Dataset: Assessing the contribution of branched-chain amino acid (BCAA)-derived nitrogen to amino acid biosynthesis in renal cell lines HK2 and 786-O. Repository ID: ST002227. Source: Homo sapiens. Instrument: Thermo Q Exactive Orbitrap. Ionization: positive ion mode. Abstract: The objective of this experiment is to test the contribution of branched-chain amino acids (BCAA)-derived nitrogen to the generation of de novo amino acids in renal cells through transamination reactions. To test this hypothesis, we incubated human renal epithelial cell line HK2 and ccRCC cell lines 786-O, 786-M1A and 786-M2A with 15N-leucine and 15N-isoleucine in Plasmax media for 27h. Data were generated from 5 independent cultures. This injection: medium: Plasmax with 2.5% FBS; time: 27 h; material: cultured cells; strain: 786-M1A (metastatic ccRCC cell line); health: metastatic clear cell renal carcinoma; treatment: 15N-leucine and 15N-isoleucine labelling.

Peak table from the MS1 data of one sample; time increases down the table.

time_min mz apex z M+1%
17.50 128.911 6.5e5 - -
17.50 742.753 6.2e5 - -
17.50 274.893 5.8e5 - -
17.50 234.927 5.8e5 - -
17.50 634.817 4.4e5 - -
17.50 705.836 4.1e5 - -
17.50 234.881 3.9e5 - -
17.50 234.933 3.7e5 - -
17.50 171.098 3.3e5 - -
17.50 292.920 3.2e5 - -
17.50 528.853 3.1e5 - -
17.50 656.800 3.0e5 - -
17.50 663.845 3.0e5 - -
17.50 603.818 2.9e5 - -
17.50 707.808 2.9e5 - -
17.50 531.830 2.8e5 - -
17.50 234.898 2.2e5 - -
17.50 594.802 2.2e5 - -
17.50 235.014 2.0e5 - -
17.50 605.791 2.0e5 - -
17.52 169.979 1.1e6 - -
17.52 308.884 9.0e5 - -
17.52 601.845 6.6e5 - -
17.52 612.835 5.8e5 - -
17.52 105.042 5.7e5 - -
17.52 696.817 5.1e5 - -
17.52 665.817 4.9e5 - -
17.52 623.827 4.5e5 - -
17.52 581.836 4.4e5 - -
17.52 687.799 3.5e5 - -
17.52 142.966 3.5e5 - -
17.52 539.845 3.2e5 - -
17.52 104.008 3.1e5 - -
17.52 226.936 3.1e5 - -
17.52 273.166 3.1e5 - -
17.52 718.800 3.0e5 - -
17.52 541.817 2.9e5 - -
17.52 621.853 2.8e5 - -
17.52 645.809 2.7e5 - -
17.52 583.808 2.7e5 - -
17.52 561.827 2.7e5 - -
17.52 504.848 2.4e5 - -
17.52 211.951 1.9e5 - -
17.52 675.337 1.2e5 - -
17.54 102.974 1.0e6 - -
17.54 685.827 8.5e5 - -
17.54 643.835 7.1e5 - -
17.54 727.817 5.0e5 - -
17.54 317.915 4.5e5 - -
17.54 186.956 4.2e5 - -
17.54 466.885 3.5e5 - -
17.54 248.930 3.2e5 - -
17.54 550.836 2.3e5 - -
17.54 127.969 2.0e5 - -
17.54 422.884 1.1e5 - -
17.54 145.979 1.1e5 - -
17.54 146.964 1.0e5 - -
17.54 356.911 1.0e5 - -
17.54 210.942 9.7e4 - -
17.56 185.114 7.1e5 - -
17.56 170.950 7.0e5 - -
17.56 157.083 5.5e5 - -
17.56 698.763 5.3e5 - -
17.56 98.984 4.1e5 - -
17.56 168.952 3.9e5 - -
17.56 611.866 3.8e5 1 47
17.56 252.024 3.4e5 - -
17.56 667.790 2.6e5 - -
17.56 236.932 2.6e5 - -
17.56 84.963 1.3e5 - -
17.56 586.784 1.0e5 - -
17.56 91.988 1.0e5 - -
17.56 168.886 8.7e4 - -
17.58 128.992 7.8e5 - -
17.58 465.885 6.2e5 - -
17.58 128.941 5.2e5 - -
17.58 526.829 4.1e5 - -
17.58 274.896 4.1e5 - -
17.58 464.855 4.0e5 - -
17.58 448.848 3.3e5 - -
17.58 682.823 3.1e5 - -
17.58 359.920 2.4e5 - -
17.58 408.867 1.8e5 - -
17.58 257.135 1.1e5 - -
17.58 286.927 9.1e4 - -
17.60 274.921 3.8e5 - -
17.60 736.745 3.0e5 - -
17.60 168.954 2.7e5 - -
17.60 349.195 2.7e5 - -
17.60 651.822 2.6e5 - -
17.60 251.943 2.3e5 - -
17.63 169.949 6.4e5 - -
17.63 242.913 4.1e5 - -
17.63 704.804 2.7e5 - -
17.63 693.813 1.8e5 - -
17.63 640.831 1.6e5 - -
17.63 609.831 1.3e5 - -
17.65 608.800 9.5e5 - -
17.65 128.970 7.5e5 - -
17.65 546.801 6.9e5 - -
17.65 608.774 5.3e5 - -
17.65 652.763 5.1e5 - -
17.65 674.745 5.1e5 - -
17.65 714.764 4.8e5 - -
17.65 620.823 2.0e5 - -
17.67 626.837 8.3e5 - -
17.67 436.839 7.7e5 - -
17.67 710.819 6.7e5 - -
17.67 630.782 6.5e5 - -
17.67 692.782 5.7e5 - -
17.67 374.866 5.4e5 - -
17.67 144.932 4.7e5 - -
17.67 139.017 3.4e5 - -
17.67 128.972 3.3e5 - -
17.67 562.774 3.2e5 - -
17.67 624.748 2.5e5 - -
17.67 730.738 1.8e5 - -
17.67 464.818 1.8e5 - -
17.67 144.917 1.2e5 - -
17.69 330.875 9.6e5 - -
17.69 686.774 5.1e5 - -
17.69 374.891 4.8e5 - -
17.69 458.873 4.8e5 - -
17.69 584.756 4.4e5 - -
17.69 646.756 3.9e5 - -
17.69 540.793 3.8e5 - -
17.69 624.774 3.5e5 - -
17.69 726.792 2.8e5 - -
17.69 668.737 2.5e5 - -
17.69 144.946 2.3e5 - -
17.69 474.847 2.2e5 - -
17.69 270.899 1.9e5 - -
17.69 544.855 1.8e5 - -
17.69 144.879 1.6e5 - -
17.69 243.119 1.4e5 - -
17.69 229.140 1.4e5 - -
17.69 534.759 1.3e5 - -
17.71 478.792 9.5e5 - -
17.71 496.829 7.6e5 - -
17.71 664.792 5.7e5 - -
17.71 602.792 4.3e5 - -
17.71 518.785 3.8e5 - -
17.71 390.829 2.1e5 - -
17.71 414.819 2.0e5 - -
17.71 560.828 1.6e5 - -
17.71 690.719 1.5e5 - -
17.71 520.810 1.4e5 - -
17.71 498.828 1.2e5 - -
17.71 588.819 1.1e5 - -
17.71 230.907 1.0e5 - -
17.71 286.873 9.9e4 - -
17.74 434.829 8.3e5 - -
17.74 580.811 7.2e5 - -
17.74 456.811 6.6e5 - -
17.74 518.810 6.4e5 - -
17.74 228.006 4.6e5 - -
17.74 642.810 3.4e5 - -
17.74 748.773 3.2e5 - -
17.74 80.953 3.1e5 - -
17.74 494.766 2.8e5 - -
17.74 346.849 2.2e5 - -
17.74 680.765 1.9e5 - -
17.74 226.910 1.9e5 - -
17.74 452.813 1.7e5 - -
17.74 640.747 1.5e5 - -
17.74 480.791 1.5e5 - -
17.74 702.748 1.4e5 - -
17.74 390.865 1.4e5 - -
17.74 600.730 1.3e5 - -
17.76 412.847 9.8e5 - -
17.76 558.829 8.8e5 - -
17.76 284.875 5.9e5 - -
17.76 388.802 4.5e5 - -
17.76 428.794 3.8e5 - -
17.76 284.866 3.8e5 - -
17.76 240.885 3.3e5 - -
17.76 374.826 2.7e5 - -
17.76 596.784 2.6e5 - -
17.76 450.802 2.4e5 - -
17.76 314.888 2.1e5 - -
17.76 618.766 1.8e5 - -
17.76 330.863 1.8e5 - -
17.76 708.755 1.7e5 - -
17.76 472.785 1.7e5 - -
17.76 242.877 1.6e5 - -
17.76 430.821 1.5e5 - -
17.76 368.818 1.3e5 - -
17.76 185.953 1.2e5 - -
17.76 138.919 1.1e5 - -
17.76 436.826 1.1e5 - -
17.76 611.182 8.8e4 - -
17.78 202.891 5.3e5 - -
17.78 96.927 2.9e5 - -
17.78 344.838 2.6e5 - -
17.78 180.903 2.4e5 - -
17.78 428.820 2.4e5 - -
17.78 574.803 2.3e5 - -
17.78 122.945 2.0e5 - -
17.78 144.908 2.0e5 - -
17.78 202.885 1.2e5 - -
